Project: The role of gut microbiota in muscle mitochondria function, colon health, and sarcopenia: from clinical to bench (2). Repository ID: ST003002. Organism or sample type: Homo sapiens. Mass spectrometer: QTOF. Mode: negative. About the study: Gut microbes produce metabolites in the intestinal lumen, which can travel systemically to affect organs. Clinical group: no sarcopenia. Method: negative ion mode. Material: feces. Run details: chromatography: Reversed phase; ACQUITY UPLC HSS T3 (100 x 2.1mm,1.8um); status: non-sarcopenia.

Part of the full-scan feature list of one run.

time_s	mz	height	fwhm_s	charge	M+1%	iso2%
515	377.232	6.0e3	7	-	-	-
517	493.262	1.8e3	7	1	31	-
520	295.227	6.5e3	3	1	14	-
520	484.131	2.0e3	3	1	28	37
521	452.278	6.2e4	3	1	16	2
521	905.561	3.2e3	3	1	46	-
521	255.232	1.8e3	4	-	-	-
521	537.253	1.5e3	5	1	32	-
521	552.202	3.2e3	4	1	34	-
522	379.248	2.0e3	3	1	29	-
524	560.219	1.7e3	3	1	29	-
525	455.246	1.9e3	7	1	26	-
526	554.344	3.9e3	4	1	26	9
526	557.319	3.2e3	4	1	22	-
526	530.300	1.8e3	4	1	25	33
526	612.259	1.5e3	4	1	42	-
527	271.227	3.5e4	3	1	11	2
527	307.204	2.1e3	3	1	16	32
528	245.895	1.7e3	32	-	-	-
529	243.899	4.2e3	30	-	-	-
529	118.919	3.8e3	83	-	-	-
530	239.067	1.8e3	5	-	-	-
530	537.323	3.8e3	6	1	30	11
531	209.948	2.4e3	10	-	-	-
533	379.248	4.0e3	4	1	32	-
533	295.227	3.4e4	3	1	14	1
533	331.203	2.4e3	4	1	21	35
534	684.430	5.0e3	3	1	35	8
534	681.456	4.4e3	3	1	39	10
534	357.206	1.4e3	3	1	24	-
535	657.412	3.8e3	3	1	40	33
536	404.204	1.8e3	3	1	17	-
536	319.227	5.4e4	3	1	13	2
539	478.293	1.3e4	3	1	18	3
540	375.217	3.5e3	4	1	26	-
542	199.170	1.7e3	32	-	-	-
542	271.227	5.1e3	3	1	17	-
544	583.334	4.0e3	4	1	25	-
544	580.360	3.7e3	3	1	24	-
544	269.212	1.8e3	3	-	-	-
544	638.274	1.8e3	5	1	40	-
544	556.316	1.9e3	5	1	29	34
545	842.588	1.6e3	3	1	48	-
546	403.245	2.2e3	5	1	25	-
546	321.243	2.1e5	4	1	14	1
546	357.219	1.1e4	4	1	15	27
546	406.220	4.0e3	4	1	22	-
546	376.139	1.6e3	3	1	22	-
546	665.474	1.5e3	3	1	44	-
547	313.144	1.8e3	3	1	17	-
547	379.248	5.1e4	3	1	16	2
547	424.233	3.0e3	4	1	23	-
547	479.172	3.0e3	3	1	27	-
547	319.227	1.9e3	4	1	24	-
551	493.261	2.4e3	6	1	28	-
552	59.015	2.1e3	4	-	-	-
553	357.207	1.6e3	5	1	25	-
555	297.243	1.4e4	3	1	16	-
555	333.219	1.6e3	4	-	-	-
556	375.290	2.4e4	4	1	17	2
556	751.585	3.6e3	2	1	47	-
556	411.266	1.9e3	3	-	-	-
560	285.243	2.1e3	3	-	-	-
563	297.243	3.4e3	5	1	22	-
570	209.948	2.6e3	3	1	13	15
570	367.284	1.6e3	4	1	30	-
571	134.895	5.8e4	4	1	8	27
571	115.921	6.0e3	3	-	-	-
571	161.914	3.8e3	3	-	-	-
571	243.899	2.6e3	14	-	-	-
571	59.015	2.3e3	5	-	-	-
571	146.966	1.7e3	62	-	-	-
575	359.221	2.7e3	4	1	23	-
575	205.159	1.5e3	3	-	-	-
578	249.186	3.4e4	3	1	12	-
579	295.227	1.5e4	4	1	16	3
585	475.215	6.9e4	2	1	27	5
585	751.587	4.0e4	3	1	38	7
585	375.290	2.0e4	5	1	19	3
585	411.266	7.5e3	4	1	22	27
585	435.310	4.3e3	6	1	25	-
585	460.266	2.0e3	4	1	28	-
585	773.567	1.7e3	3	1	50	-
585	216.853	1.6e3	3	-	-	-
585	473.219	1.5e3	3	1	30	-
590	161.914	4.1e3	6	-	-	-
590	357.216	1.5e3	5	-	-	-
591	399.184	2.9e5	2	1	22	4
591	299.259	2.8e5	4	1	14	1
591	116.929	1.5e5	4	-	-	-
591	335.235	4.9e4	4	1	14	25
591	99.926	3.0e4	5	1	10	2
591	117.929	1.1e4	4	-	-	-
591	621.505	6.6e3	3	1	31	7
591	114.934	4.0e3	4	-	-	-
591	216.854	2.6e3	3	1	25	-
591	821.355	2.1e3	3	1	55	22
591	599.523	1.6e3	3	1	34	-
591	397.188	6.1e3	2	1	23	-
591	384.236	2.6e3	7	-	-	-
591	381.173	1.5e3	3	1	38	-
592	115.921	6.0e3	6	-	-	-
593	134.895	1.6e5	6	-	-	-
593	136.892	4.4e4	6	-	-	-
593	135.895	1.1e4	6	-	-	-
593	132.900	4.5e3	6	-	-	-
593	137.892	2.9e3	7	-	-	-
596	373.274	5.4e3	3	1	25	-
596	61.989	4.2e3	5	-	-	-
596	358.251	2.4e3	3	1	22	28
597	313.217	3.0e3	3	1	23	-
601	361.237	3.5e3	5	1	23	-
601	275.201	1.8e3	3	-	-	-
605	297.243	5.2e4	4	1	14	-
605	333.219	4.9e3	4	1	18	32
606	137.892	1.7e3	3	-	-	-
606	153.868	1.5e3	6	-	-	-
609	271.227	3.3e3	3	1	14	-
613	297.243	5.6e3	3	1	17	-
623	413.290	1.5e4	5	1	18	3
623	132.900	4.3e3	4	-	-	-
623	59.015	1.9e3	5	-	-	-
624	134.895	1.7e5	4	-	-	-
624	136.892	4.3e4	4	1	8	2
624	389.246	3.1e4	3	1	16	23
624	135.895	1.1e4	4	-	-	-
625	301.217	3.0e3	3	1	19	-
630	277.217	8.3e3	3	1	17	-
633	134.895	1.0e5	6	-	-	-
633	136.891	2.6e4	6	-	-	-
633	389.245	5.5e3	3	1	20	26
633	132.900	2.7e3	7	-	-	-
633	413.290	2.7e3	4	1	23	-
634	61.989	2.7e3	10	-	-	-
634	271.227	3.4e3	4	1	16	-
635	283.263	3.5e3	9	1	23	-
649	253.216	2.4e3	3	1	20	-
657	982.987	1.9e3	500	-	-	-
660	115.921	9.9e3	18	-	-	-
660	161.914	6.5e3	17	-	-	-
660	234.819	2.0e3	14	-	-	-
660	134.895	1.3e5	3	-	-	-
660	136.891	3.5e4	3	1	9	2
660	135.895	8.6e3	3	-	-	-
660	132.900	3.4e3	3	-	-	-
661	216.853	2.6e3	5	1	25	-
662	158.939	5.6e4	6	1	8	2
662	99.926	2.1e4	6	1	11	3
662	114.934	3.7e3	5	-	-	-
662	116.929	1.1e5	4	-	-	-
662	379.158	5.6e4	3	1	21	3
662	117.929	8.7e3	4	-	-	-
662	429.193	3.1e3	3	1	26	-
662	279.232	3.0e3	7	1	21	-
662	118.927	2.2e3	5	-	-	-
662	156.944	1.6e3	5	-	-	-
663	391.261	3.0e4	4	1	15	22
663	114.949	4.6e3	6	-	-	-
663	341.212	9.8e4	3	1	16	2
663	455.210	4.8e4	3	1	24	5
663	297.221	4.8e3	4	1	20	-
664	386.196	1.1e4	3	1	20	-
664	441.137	9.4e4	3	1	24	4
664	555.134	6.8e3	5	1	38	15
664	439.141	2.1e3	3	1	23	-
665	486.121	3.0e3	3	1	25	-
666	134.894	9.4e4	11	-	-	-
666	136.891	2.4e4	11	1	8	2
666	132.900	2.4e3	12	-	-	-
667	115.921	8.7e3	14	-	-	-
668	161.914	6.2e3	15	-	-	-
670	234.819	1.9e3	7	-	-	-
673	391.260	3.4e3	3	1	17	30
673	555.133	1.8e3	2	1	40	-
673	455.209	2.8e3	2	1	33	-
676	982.987	1.8e3	36	-	-	-
686	1035.990	6.5e3	329	-	-	-
693	134.894	5.7e4	7	-	-	-
693	135.895	4.1e3	7	-	-	-
693	343.227	1.8e4	4	1	18	3
693	443.152	1.2e4	3	1	28	6
693	355.157	3.0e3	2	1	29	-
693	388.212	2.1e3	4	1	26	-
694	136.891	1.4e4	7	-	-	-
694	132.900	1.9e3	7	-	-	-
695	255.232	1.8e3	8	-	-	-
701	158.939	2.8e4	12	1	10	2
701	99.926	1.2e4	12	-	-	-
701	114.934	2.1e3	7	-	-	-
702	116.928	6.3e4	6	-	-	-
702	216.853	2.7e3	5	-	-	-
702	114.949	2.4e3	13	-	-	-
703	381.173	1.3e5	4	1	22	3
703	281.248	2.9e4	3	1	15	2
703	117.929	5.0e3	7	-	-	-
703	379.178	2.9e3	4	1	19	-
707	115.921	3.5e3	8	-	-	-
707	134.894	4.0e4	8	1	8	27
707	161.914	2.6e3	8	-	-	-
707	132.900	1.6e3	8	-	-	-
708	362.939	4.9e3	189	-	-	-
709	381.172	7.7e3	3	1	24	-
715	384.934	2.2e3	167	-	-	-
716	248.960	8.9e3	168	-	-	-
717	378.917	2.5e3	135	-	-	-
719	112.986	1.2e5	181	1	1	-
719	68.996	9.1e3	193	-	-	-
719	154.973	6.6e3	199	-	-	-
720	1033.988	4.1e5	432	1	19	-
720	498.914	2.6e3	193	-	-	-
724	158.939	2.0e4	3	1	11	3
724	118.927	2.1e3	2	-	-	-
724	114.949	1.8e3	3	-	-	-
725	116.929	1.1e5	2	-	-	-
725	99.926	1.4e4	3	1	10	3
725	117.929	8.2e3	2	-	-	-
725	114.934	2.9e3	2	-	-	-
725	146.966	2.8e3	2	-	-	-
725	61.989	2.3e3	2	-	-	-
725	143.991	2.8e3	2	-	-	-
726	194.989	2.5e3	3	-	-	-
726	141.017	1.2e5	2	1	3	-
726	417.321	3.3e4	5	1	17	2
726	59.015	1.8e4	3	-	-	-
726	305.022	1.4e4	2	-	-	-
726	387.025	1.1e4	2	-	-	-
726	363.251	8.4e3	2	1	19	-
726	223.020	7.2e3	2	-	-	-
726	469.027	4.9e3	2	-	-	-
726	445.254	2.7e3	2	1	27	-
726	527.256	1.7e3	2	-	-	-
727	281.248	1.7e4	4	1	16	-
727	118.919	4.1e4	2	-	-	-
727	102.924	2.3e3	2	-	-	-
728	393.277	3.3e3	2	1	17	30
728	283.028	2.9e3	2	-	-	-
728	299.005	3.8e3	9	1	12	-
729	201.025	2.5e4	3	1	14	11
729	343.036	9.0e3	2	1	32	29
729	501.025	1.5e3	2	-	-	-
729	359.014	1.7e4	3	1	17	13
729	517.002	4.3e3	2	1	30	22
729	456.994	2.8e3	5	-	-	-
730	173.013	7.5e3	7	-	-	-
730	378.983	4.2e3	4	1	18	14
730	614.982	2.6e3	4	1	22	18
730	217.003	1.7e5	6	1	4	1
730	374.992	6.3e4	4	1	6	9
730	532.980	1.6e4	3	1	10	9
730	690.969	4.3e3	3	1	16	14
730	550.952	2.8e3	3	1	19	54
731	234.975	1.6e4	5	1	7	35
731	392.964	5.8e3	4	1	16	43
731	220.996	2.1e3	7	-	-	-
731	410.936	3.2e3	3	1	14	73
736	980.013	2.2e3	13	1	20	-
738	194.928	3.5e3	9	-	-	-
738	219.978	2.5e3	10	-	-	-
740	192.958	2.7e3	8	-	-	-
741	143.867	1.4e3	3	-	-	-
741	257.819	2.3e3	3	-	-	-
741	255.821	2.3e3	3	-	-	-
742	153.868	3.0e3	9	1	18	66
743	197.808	4.0e4	6	-	-	-
743	195.811	3.4e4	6	-	-	-
743	199.805	1.8e4	6	1	2	14
743	160.842	1.6e4	20	1	2	96
743	164.837	4.7e3	5	-	-	-
743	134.895	4.3e3	10	1	14	34
743	170.885	1.7e3	11	-	-	-
743	116.929	1.3e5	11	-	-	-
743	99.926	1.9e4	12	1	9	3
743	117.929	1.1e4	11	-	-	-
743	114.934	3.3e3	14	-	-	-
744	118.927	2.4e3	11	-	-	-
745	209.949	3.9e3	6	1	16	18
745	243.899	2.8e3	4	-	-	-
745	197.903	1.5e3	36	-	-	-
746	225.926	1.9e3	15	-	-	-
747	217.003	2.8e3	13	-	-	-
755	221.850	3.1e3	14	-	-	-
757	219.851	3.2e3	15	-	-	-
757	141.868	2.1e3	14	-	-	-
763	194.928	6.9e3	24	-	-	-
764	232.874	3.1e3	18	-	-	-
764	254.856	1.9e3	28	-	-	-
764	330.842	1.7e3	16	-	-	-
764	216.909	3.9e3	21	-	-	-
764	292.895	2.5e3	17	-	-	-
765	96.961	8.5e5	18	-	-	-
765	98.957	2.3e4	16	-	-	-
765	254.949	1.9e3	27	-	-	-
765	97.960	3.5e3	18	-	-	-
766	79.958	3.5e4	17	-	-	-
766	81.954	1.6e3	13	-	-	-
768	247.839	4.3e3	23	-	-	-
769	167.882	1.8e3	35	-	-	-
